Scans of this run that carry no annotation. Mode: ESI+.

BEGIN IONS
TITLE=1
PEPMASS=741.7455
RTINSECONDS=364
739.3035 22
738.9268 19
714.9045 21
662.9692 20
662.0524 22
661.0494 19
657.1058 19
654.8176 29
653.7081 19
644.3152 23
643.2550 19
640.2357 25
632.3392 30
627.2566 23
617.6267 24
583.9054 19
557.2631 42
526.2176 19
459.1553 23
455.3004 24
445.1425 20
409.2101 100
395.3306 33
365.1380 19
357.1539 23
355.1685 24
312.1573 19
288.9215 21
269.1025 28
261.1553 18
253.1055 20
249.1483 19
226.9491 22
225.1155 21
215.1466 28
158.9636 29
END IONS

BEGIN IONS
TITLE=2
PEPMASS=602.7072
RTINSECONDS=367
600.8929 18
585.7858 17
584.1352 17
574.7570 22
523.0811 16
486.8691 19
481.8987 17
475.3061 40
470.8809 20
469.3364 27
468.7977 17
464.8640 19
454.3236 17
445.1165 18
441.6600 21
435.0403 17
432.3253 68
431.3236 100
421.3055 17
420.2863 32
419.2846 91
403.8708 19
397.9426 18
395.1056 19
355.1706 16
334.2450 19
320.2474 23
318.9313 20
318.2068 21
300.9039 16
264.9273 17
258.1474 17
249.0034 16
245.1378 22
206.1167 20
171.1368 19
END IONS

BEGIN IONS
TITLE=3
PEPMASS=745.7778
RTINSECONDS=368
743.4813 46
743.3966 31
712.0436 34
685.5090 30
673.7393 33
672.8668 31
663.1830 43
654.7551 33
639.8870 42
636.2430 30
634.8735 34
634.3313 31
633.3343 86
632.3993 44
632.3294 100
535.2666 33
531.2814 34
512.8196 42
499.7422 33
484.8032 35
462.8882 34
427.9188 46
421.2155 36
419.1889 37
369.2073 54
358.8888 38
337.1285 42
325.9879 32
319.1978 36
275.1216 43
274.1375 61
270.9690 30
268.0878 39
256.1531 32
226.9548 35
98.9856 38
END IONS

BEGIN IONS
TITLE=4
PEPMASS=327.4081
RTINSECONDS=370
325.2294 60
325.1647 64
309.2903 57
286.3262 47
285.2772 100
283.0127 40
282.2567 61
280.9311 62
271.0839 49
268.2672 54
267.9577 41
263.9276 54
262.9233 46
262.0883 47
245.9142 48
238.1078 61
222.8996 46
214.9188 53
186.0430 41
165.1205 45
133.0813 41
130.9688 63
129.9529 49
125.1308 54
121.1039 47
119.0022 53
117.9151 56
117.0687 67
110.9514 43
107.9663 53
105.0626 41
END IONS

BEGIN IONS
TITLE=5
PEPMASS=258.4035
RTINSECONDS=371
256.2969 100
256.2604 14
247.0578 12
240.2628 10
234.1059 15
225.1214 12
219.0075 16
214.0884 11
211.1696 16
197.9755 16
188.9886 13
181.9569 11
180.1016 11
179.9592 13
164.9699 12
162.9698 11
161.0551 12
143.0847 13
129.0721 14
119.0892 10
116.0665 12
96.9455 12
57.9002 13
END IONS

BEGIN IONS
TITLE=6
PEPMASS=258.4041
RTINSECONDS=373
256.2974 100
256.1379 11
237.0839 13
236.0770 13
225.1873 13
223.1496 13
220.9584 13
219.1019 10
218.0077 13
215.1993 12
197.0214 10
193.0892 10
187.9644 13
179.9595 22
168.8258 13
158.1269 14
155.1808 12
146.8701 14
137.1008 17
129.9894 14
121.0603 14
END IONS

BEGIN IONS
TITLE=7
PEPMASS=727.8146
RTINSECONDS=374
724.7543 36
724.4436 47
714.3038 37
681.2819 41
677.5787 45
669.3066 38
660.7938 37
641.7825 36
625.2557 33
601.3187 37
592.8490 36
592.7521 37
582.7759 48
580.0511 50
560.7815 43
557.1544 53
503.8531 34
471.3008 36
424.9051 37
415.0444 34
405.2830 38
392.3073 36
366.2435 44
365.1287 46
356.9012 42
349.2377 36
344.2580 33
335.1194 36
327.1645 38
325.1809 36
287.1285 35
283.2006 37
237.1329 47
226.9506 100
215.0854 33
199.1244 37
END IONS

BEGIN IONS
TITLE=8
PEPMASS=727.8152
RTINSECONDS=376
725.4404 87
724.4907 46
711.5247 48
710.9091 42
710.1082 40
709.5198 42
680.1133 38
670.0373 59
660.8240 41
653.2348 51
618.7693 43
613.7409 42
607.7368 49
598.3539 100
590.8203 43
571.7327 40
535.8371 38
528.8635 46
522.8224 40
506.6933 43
502.9866 47
499.2939 51
493.9198 40
415.2549 38
361.1471 56
347.1545 46
318.9282 44
315.1797 47
309.1506 39
273.1355 38
257.1449 48
243.1173 43
241.1419 40
228.9048 39
220.9315 48
158.9610 40
END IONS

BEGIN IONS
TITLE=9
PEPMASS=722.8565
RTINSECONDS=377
705.4949 75
667.2846 87
635.2457 83
620.3046 75
612.3417 75
603.3057 75
571.1334 77
516.9381 70
480.3151 72
477.4021 94
476.8284 98
462.8633 72
447.2649 74
446.8989 68
437.2849 81
408.8409 68
408.1251 81
373.0719 70
370.2448 70
351.0954 81
347.2991 81
335.1284 75
308.1544 87
301.1391 72
300.1799 79
291.2191 68
288.9181 79
267.2093 68
251.1718 66
229.0794 70
226.9506 74
220.9315 91
211.1233 70
185.1053 98
132.9873 85
131.0691 100
END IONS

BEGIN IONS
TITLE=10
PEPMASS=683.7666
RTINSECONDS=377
681.4109 41
681.3538 48
659.2238 47
656.8860 47
606.7357 36
605.8006 47
598.3112 59
597.3226 41
557.3182 66
535.8046 40
476.3113 41
458.3110 49
429.2623 44
406.0815 58
358.0604 43
331.2111 51
331.1676 50
288.2385 64
286.8855 41
269.9516 40
236.9059 49
226.9534 100
225.1481 56
158.9609 47
140.0731 41
133.0652 45
END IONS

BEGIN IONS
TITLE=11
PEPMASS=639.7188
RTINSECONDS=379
637.3429 67
636.5294 54
629.7297 51
620.3682 53
583.0729 53
579.9492 56
574.2849 51
568.7717 51
565.0952 58
563.2615 62
557.4163 51
553.2930 71
542.3643 64
529.9891 65
487.2599 51
461.8914 53
425.9086 50
420.8523 49
419.1804 53
361.2336 58
354.7807 49
354.2000 54
334.3178 76
331.1601 49
329.2076 51
297.1398 60
287.1414 64
285.8448 61
282.9121 62
273.0003 53
248.1627 49
244.9820 56
226.9461 61
185.0238 100
155.0664 69
142.0628 58
END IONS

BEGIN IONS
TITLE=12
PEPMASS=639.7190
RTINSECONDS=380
638.2167 28
636.4234 29
629.9645 32
611.8038 37
608.3390 31
585.1642 28
578.6413 32
573.3359 28
560.2192 29
553.2962 100
544.7901 31
520.9802 30
517.8693 29
486.8730 29
463.2690 33
439.1375 30
438.8957 40
375.1146 34
374.1557 29
372.9289 51
366.8863 32
365.2797 29
365.1299 32
320.1368 32
302.1406 30
283.2031 28
251.2312 32
243.1199 32
226.9468 49
226.0802 35
218.0745 53
200.1050 36
199.1349 28
183.1017 34
111.0414 32
105.0339 33
END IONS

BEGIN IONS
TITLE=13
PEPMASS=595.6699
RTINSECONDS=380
575.3864 43
518.5986 53
510.2743 38
509.2718 82
469.2368 47
424.8044 46
389.9764 60
373.8978 52
373.1018 51
366.0825 44
363.1190 39
352.1841 46
331.0910 53
279.1759 60
278.2093 39
277.1847 40
277.1383 51
275.1577 41
275.1214 100
263.1294 57
259.1104 56
235.0959 49
226.9517 46
214.9418 44
200.0965 44
199.0985 40
138.0105 42
END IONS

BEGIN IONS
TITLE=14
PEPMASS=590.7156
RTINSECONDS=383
574.3942 67
573.4046 83
512.8195 57
509.2637 100
485.1887 43
482.3134 43
469.2542 100
467.2650 42
458.4040 52
447.2502 36
421.2032 55
387.1252 53
331.1852 53
313.2181 42
239.1649 58
227.0806 54
199.0902 46
136.9723 58
133.0834 43
127.0319 63
END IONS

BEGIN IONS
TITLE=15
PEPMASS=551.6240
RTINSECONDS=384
550.1166 53
549.6734 51
549.3469 56
549.3096 51
549.2490 60
548.3107 55
530.3007 60
529.9937 51
526.9793 60
483.1007 61
474.8313 59
465.2441 100
464.0965 68
437.2969 69
425.2068 70
418.8915 74
416.8738 68
412.8979 54
353.2682 59
351.1509 55
342.8632 54
342.2101 53
337.8854 57
334.1250 57
332.9331 55
303.1482 56
301.1391 70
300.1934 63
293.2256 50
275.1052 56
273.1418 57
235.1297 90
235.0900 56
200.1023 61
199.0916 63
133.9825 70
END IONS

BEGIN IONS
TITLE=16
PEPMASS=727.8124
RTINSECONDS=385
725.4371 75
707.4694 29
684.1816 31
666.7083 34
654.8217 30
647.7786 36
612.3558 39
603.1780 33
599.3458 32
598.4130 30
598.3347 100
576.8819 35
573.1174 29
541.2158 30
528.1950 29
509.2125 30
507.2702 39
414.0591 35
385.8932 30
379.2499 31
371.1638 36
347.0651 33
344.2056 33
337.2237 30
326.8257 34
294.1394 40
289.0970 37
275.1382 31
274.1391 40
252.1185 38
241.1200 32
236.9363 30
234.1056 34
195.1291 30
177.1125 34
173.0789 35
END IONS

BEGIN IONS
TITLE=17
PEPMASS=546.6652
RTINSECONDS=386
545.1016 63
544.2610 53
529.3715 100
525.9929 54
503.8786 60
499.1686 49
478.3583 51
477.2666 60
476.2412 53
474.5016 51
453.1749 54
432.9304 54
403.2311 49
377.2026 49
364.2690 57
354.8255 68
336.1903 64
335.2533 58
291.2332 74
288.9176 53
247.1950 51
191.1416 56
133.0857 63
END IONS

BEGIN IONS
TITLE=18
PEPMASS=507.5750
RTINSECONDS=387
488.4132 38
483.2969 30
470.2717 31
463.2587 33
452.8060 30
449.0962 31
429.0305 32
428.8575 34
422.2201 33
421.2143 100
405.3506 49
404.9911 30
404.3430 32
401.3709 33
387.3379 36
384.1943 32
374.3210 33
317.1029 51
304.1013 35
300.8863 32
292.9254 35
290.2415 40
281.2712 41
275.1161 31
273.1414 43
259.1135 40
243.1219 55
239.1017 42
238.1228 30
227.1225 30
216.0956 31
200.1048 37
197.1607 29
166.0830 30
140.1034 31
107.0830 36
END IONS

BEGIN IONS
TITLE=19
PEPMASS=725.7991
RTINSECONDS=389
723.4952 12
707.5172 16
683.9996 13
614.2581 12
612.3609 13
600.3533 12
599.3486 17
598.7004 13
598.3472 100
513.4556 12
491.2564 14
490.2602 11
446.8354 14
441.2756 13
432.7651 11
388.2786 18
369.2191 13
361.2097 12
337.1032 13
329.1718 12
305.1089 17
299.1429 12
293.2290 14
288.9246 14
274.1389 14
263.2137 18
263.1104 13
252.1320 16
234.1057 24
226.9520 14
204.1874 16
203.0630 13
192.9368 12
176.1077 12
158.9659 14
147.0845 14
END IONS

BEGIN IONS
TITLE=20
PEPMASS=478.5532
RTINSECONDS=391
475.7993 84
450.2857 67
449.8271 52
444.0809 63
434.2749 42
413.2583 73
407.2373 60
405.2441 100
393.7073 66
344.1064 58
338.9547 69
335.2065 54
332.9880 67
329.1958 61
307.0795 55
306.1736 64
292.0686 66
290.2149 79
290.1471 70
278.2099 52
247.1235 58
242.9684 58
222.8849 78
211.0569 73
204.9417 60
202.0381 66
194.1162 61
172.0154 70
170.1026 58
END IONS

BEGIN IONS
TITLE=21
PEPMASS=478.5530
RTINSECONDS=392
476.1681 16
475.3348 16
449.2723 42
448.2731 22
435.2610 39
434.2574 100
433.7552 16
431.1980 16
426.0199 17
419.1808 16
413.1854 16
407.1608 18
405.2210 18
404.8795 18
403.3355 16
390.7595 17
377.0215 16
370.8460 18
366.0375 17
342.1197 17
340.8585 17
335.1809 17
330.2015 26
329.2021 32
323.9299 17
315.1902 16
298.0085 18
289.0735 27
278.8873 16
264.1670 19
240.8731 19
219.9064 16
211.0625 32
183.9430 19
148.0635 19
91.0546 18
END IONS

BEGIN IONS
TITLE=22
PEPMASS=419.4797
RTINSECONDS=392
417.9433 55
417.3658 61
410.2300 64
381.1901 63
381.0370 61
380.1978 100
358.2412 78
346.2170 58
342.2060 46
334.1544 69
333.1736 58
324.8756 54
312.1490 79
306.2327 69
296.8863 60
276.9269 61
262.1980 69
248.1441 60
246.0392 75
224.9094 55
217.0770 54
189.1581 66
184.1644 57
156.0692 63
155.0640 72
141.9586 58
136.9306 63
118.0837 63
END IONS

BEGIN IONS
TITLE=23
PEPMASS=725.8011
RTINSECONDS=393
722.6121 2
722.4877 3
681.7692 3
658.1562 3
612.4355 3
612.3600 9
611.3687 4
610.1739 3
607.3195 3
602.3553 2
600.3452 11
599.3480 32
598.3447 100
587.4971 3
575.8121 3
514.2899 3
508.7055 3
502.3040 4
501.2912 11
490.2445 3
464.2896 3
441.3007 3
438.2630 3
419.1902 4
387.2240 4
366.2163 3
362.9376 3
331.2192 7
311.0425 3
303.1657 2
297.2051 2
275.1350 6
274.1417 15
234.1075 7
226.9490 3
193.0668 3
END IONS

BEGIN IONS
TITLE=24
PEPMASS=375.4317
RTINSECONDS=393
358.8778 62
358.3578 92
356.2628 86
342.2189 59
340.0800 75
321.1206 87
304.2337 68
301.2079 76
291.2189 56
290.1401 100
289.1005 56
288.1912 56
247.1452 78
END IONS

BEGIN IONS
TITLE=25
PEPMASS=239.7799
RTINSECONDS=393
234.0662 23
226.1434 16
225.1424 82
223.1343 18
218.1342 57
212.0899 25
205.1239 22
204.1176 100
171.8900 19
170.0065 21
167.0746 24
165.1015 24
162.9711 20
161.0171 18
158.0941 20
151.0836 26
149.0918 18
125.0418 30
113.0572 26
93.0533 17
END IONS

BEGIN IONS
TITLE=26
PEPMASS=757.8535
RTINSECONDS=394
754.4762 53
742.4676 49
740.4811 73
739.5135 99
723.5164 86
721.4791 72
721.4435 100
714.1166 54
684.9004 57
679.8534 51
619.8483 51
619.3661 61
614.8106 76
601.3974 59
583.4193 59
554.9625 68
521.3172 61
498.7380 53
463.2697 62
462.8416 59
452.0493 50
407.1953 51
388.2814 68
385.2253 61
364.2798 57
358.1884 61
357.6877 51
300.2349 61
296.9376 51
288.9178 53
232.9138 51
226.9516 59
220.9492 49
217.0857 73
158.9609 68
144.0811 72
END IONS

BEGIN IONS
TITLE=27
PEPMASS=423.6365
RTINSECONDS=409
421.2715 40
421.2265 100
409.3526 45
403.1524 49
377.1651 38
367.2230 41
365.0186 37
356.9023 38
353.1981 42
351.1071 43
350.8387 38
343.1552 36
340.1577 36
335.1960 48
319.2165 56
313.2087 40
309.2140 59
299.7013 50
288.9240 66
283.8910 50
277.2718 45
270.3086 42
262.8722 53
257.2441 43
255.1008 51
253.1343 39
250.1735 42
226.0750 46
220.0720 36
219.0961 37
210.1042 60
194.1552 40
192.9925 40
167.0466 48
157.0952 40
140.1389 80
END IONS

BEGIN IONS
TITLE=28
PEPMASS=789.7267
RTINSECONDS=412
787.5275 28
786.5166 22
783.5930 16
764.7533 16
757.3867 16
746.8386 16
722.5106 23
720.9604 18
716.7672 16
714.8826 17
691.2996 20
688.8376 24
680.2504 21
678.2540 97
677.2645 37
676.2563 100
674.7941 16
664.2141 16
610.3342 16
598.7979 21
575.3969 18
447.1385 16
447.1006 16
434.2318 16
408.8246 16
388.9954 16
355.0471 17
344.2280 23
336.9244 17
265.9681 18
259.1204 19
247.1640 16
234.1034 48
227.9844 19
226.9492 28
158.9595 20
END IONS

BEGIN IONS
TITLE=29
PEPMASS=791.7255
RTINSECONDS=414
789.3391 100
788.4177 6
787.5433 7
787.4853 5
748.1871 6
742.8629 6
742.3965 6
722.2372 6
713.4516 5
689.4064 5
687.3130 5
679.2603 12
678.2513 29
677.2652 7
676.2613 13
581.8771 5
581.1976 8
559.3487 5
481.1171 6
478.9461 5
424.8861 5
406.1532 5
404.8831 5
403.2432 5
397.2720 5
390.1811 5
386.8357 6
386.0768 6
354.0547 13
347.1837 6
302.1823 6
262.9134 5
234.1122 5
226.9500 9
210.1152 5
158.9608 9
END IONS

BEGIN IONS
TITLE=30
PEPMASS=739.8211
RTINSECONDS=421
737.4549 15
690.5358 20
639.3441 23
632.8303 17
632.0797 17
628.3754 25
627.3782 77
626.3757 100
613.3610 22
612.3591 32
581.7767 26
566.3781 21
533.0399 18
529.4031 21
529.3146 15
499.0268 17
455.8223 17
430.9003 17
416.2601 16
416.1186 16
408.1650 18
371.1525 22
349.1757 20
348.1947 16
309.2134 19
289.1682 24
288.9246 21
288.1545 22
243.9368 17
226.9490 18
194.1160 17
128.9526 16
END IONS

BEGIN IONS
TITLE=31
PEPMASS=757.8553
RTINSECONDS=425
755.4623 100
753.9467 48
744.9747 49
741.4759 43
739.4711 76
719.2678 65
702.4878 43
663.1940 58
654.9392 54
633.8670 45
627.4111 45
621.3652 44
550.9573 55
519.3337 49
505.8150 51
488.9132 53
488.8736 54
486.4700 48
471.2613 66
410.2340 45
405.1477 43
399.1902 45
393.1940 52
376.3147 54
373.2831 45
363.2258 47
311.0952 57
288.9179 76
272.9151 43
265.9487 46
262.9201 45
226.9514 58
218.9161 46
172.8854 53
158.9634 42
147.1207 61
END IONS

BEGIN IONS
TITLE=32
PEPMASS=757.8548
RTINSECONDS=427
755.7994 48
755.5696 43
755.4653 100
755.3892 60
687.9031 42
680.1750 43
678.1165 49
676.2731 54
667.7314 50
660.1434 68
651.9941 63
649.8974 42
621.3701 44
603.0756 42
589.2201 43
577.1545 49
565.4551 42
563.2146 43
550.8358 57
477.2409 42
435.3810 41
430.9210 49
419.8368 46
407.1956 42
362.2745 44
350.8864 53
325.2162 49
290.1536 47
288.9348 41
278.1831 43
273.2668 48
262.7330 42
249.1732 47
230.8958 46
226.9506 68
210.1327 46
END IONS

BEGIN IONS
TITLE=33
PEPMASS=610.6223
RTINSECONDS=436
565.3553 44
560.4410 44
548.9597 46
546.2730 49
541.2017 64
514.7320 51
506.9116 49
478.2583 51
432.8559 51
420.1423 47
419.9832 66
411.2054 56
408.2272 54
407.2236 75
406.2455 55
379.2536 52
374.3061 62
365.2609 42
363.2314 67
363.1610 52
361.2222 54
324.8358 44
323.6856 58
298.1799 46
292.9067 55
264.1505 46
259.1410 66
258.1465 54
233.1023 49
232.0932 100
230.1512 95
200.9560 41
161.1306 46
152.1073 45
131.0485 51
100.1093 56
END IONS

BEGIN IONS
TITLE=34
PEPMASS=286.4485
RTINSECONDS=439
284.3291 100
268.3042 31
254.9258 30
243.1577 30
238.1879 37
231.1742 40
209.0207 32
207.1610 28
206.9549 36
176.0049 28
111.1259 41
106.0850 31
105.9764 31
END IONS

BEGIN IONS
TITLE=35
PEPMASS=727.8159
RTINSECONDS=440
725.4830 14
677.2524 14
651.2382 19
640.3970 13
614.3887 16
611.8044 14
601.3577 74
600.3649 42
594.9474 14
563.7397 13
552.4957 14
481.0658 13
476.7984 13
469.3201 13
431.4919 15
392.2836 12
377.3179 13
376.3176 100
374.2145 16
373.2798 14
372.2912 21
365.2047 13
361.2041 15
329.2408 14
321.1746 13
317.2038 14
312.1212 12
305.1476 16
276.1606 20
259.1688 13
245.1445 12
242.9283 15
234.0513 17
226.9509 27
158.9586 14
131.0897 20
END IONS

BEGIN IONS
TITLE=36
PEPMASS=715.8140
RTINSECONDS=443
713.4807 30
713.4066 51
703.5428 31
700.4971 34
674.9956 28
638.3936 28
617.8287 26
605.7465 28
602.4356 30
602.3757 76
590.3025 26
546.3152 28
533.7292 30
499.3380 29
466.3455 28
456.9955 28
446.8817 26
445.2134 26
425.2644 37
424.9026 100
397.1216 26
393.9281 39
378.8897 26
377.1875 29
362.9260 31
361.1752 54
348.2970 37
311.1267 40
309.9556 33
305.0255 34
278.1774 31
269.1414 26
226.9460 58
221.1858 33
220.9322 41
99.0788 40
END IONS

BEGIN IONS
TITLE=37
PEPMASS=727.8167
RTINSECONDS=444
726.0180 6
725.3855 6
704.8154 5
693.1580 5
673.5232 5
660.8799 5
618.3433 5
614.3846 7
602.3641 6
601.3627 30
600.4935 6
600.3616 100
599.2313 5
588.7614 7
520.8553 6
514.9492 5
504.3036 8
503.3091 9
491.2522 5
485.3033 5
451.3304 5
444.4371 5
406.8877 5
381.3804 5
376.0793 7
361.1960 9
357.9850 6
276.1487 6
244.9697 5
236.1591 7
235.1207 7
234.1071 7
226.9510 10
215.1493 5
214.9130 5
154.0770 5
END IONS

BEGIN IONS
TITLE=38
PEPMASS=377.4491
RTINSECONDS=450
375.2878 33
375.2539 41
375.2029 33
375.1244 62
374.3564 29
374.3025 55
351.3040 39
340.7114 41
335.1771 32
302.2435 44
297.2394 35
292.2418 45
280.8644 30
277.0990 39
263.1234 35
255.1308 38
243.9431 100
240.0924 30
233.1416 31
219.1516 33
207.0119 46
183.0962 34
154.1263 46
131.1761 37
121.0995 29
END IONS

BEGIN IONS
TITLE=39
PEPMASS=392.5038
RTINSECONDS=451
390.2463 7
375.3047 22
374.2982 79
373.7017 6
347.3130 14
333.8084 6
332.2849 8
330.7182 7
318.2386 6
292.2225 6
291.2061 10
290.2048 27
278.2078 14
276.1920 9
264.1897 6
260.8525 6
251.1770 11
250.1740 36
249.2056 14
248.1980 11
239.1777 7
238.1746 8
236.1603 24
235.1873 9
222.1780 25
221.1733 100
220.1630 14
215.1490 6
206.1442 7
192.1338 13
181.1602 6
179.1258 9
178.1170 16
165.1075 7
136.0690 9
123.0626 10
END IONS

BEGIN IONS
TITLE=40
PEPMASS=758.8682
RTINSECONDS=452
756.4619 14
755.4741 21
711.3799 8
628.3475 7
605.4421 7
603.4218 8
575.3740 9
518.1276 7
464.3190 7
451.2791 6
423.2433 7
402.2646 7
397.2520 7
393.3133 17
392.3118 100
391.3097 7
374.2966 14
364.2195 7
360.0732 6
348.2112 7
342.9808 6
337.2490 6
294.9143 6
281.1843 7
264.1892 11
250.1730 6
236.1588 7
226.9487 6
221.1752 11
220.1599 7
193.1439 8
192.1332 7
178.1185 7
177.1229 7
164.1068 14
123.0626 7
END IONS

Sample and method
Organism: Cyanobacteria
MS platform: maXis
Preparation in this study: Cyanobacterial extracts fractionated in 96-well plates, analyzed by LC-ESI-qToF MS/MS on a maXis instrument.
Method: LC-ESI-qToF MS/MS, maXis
Title: Cyanobacteria
Repository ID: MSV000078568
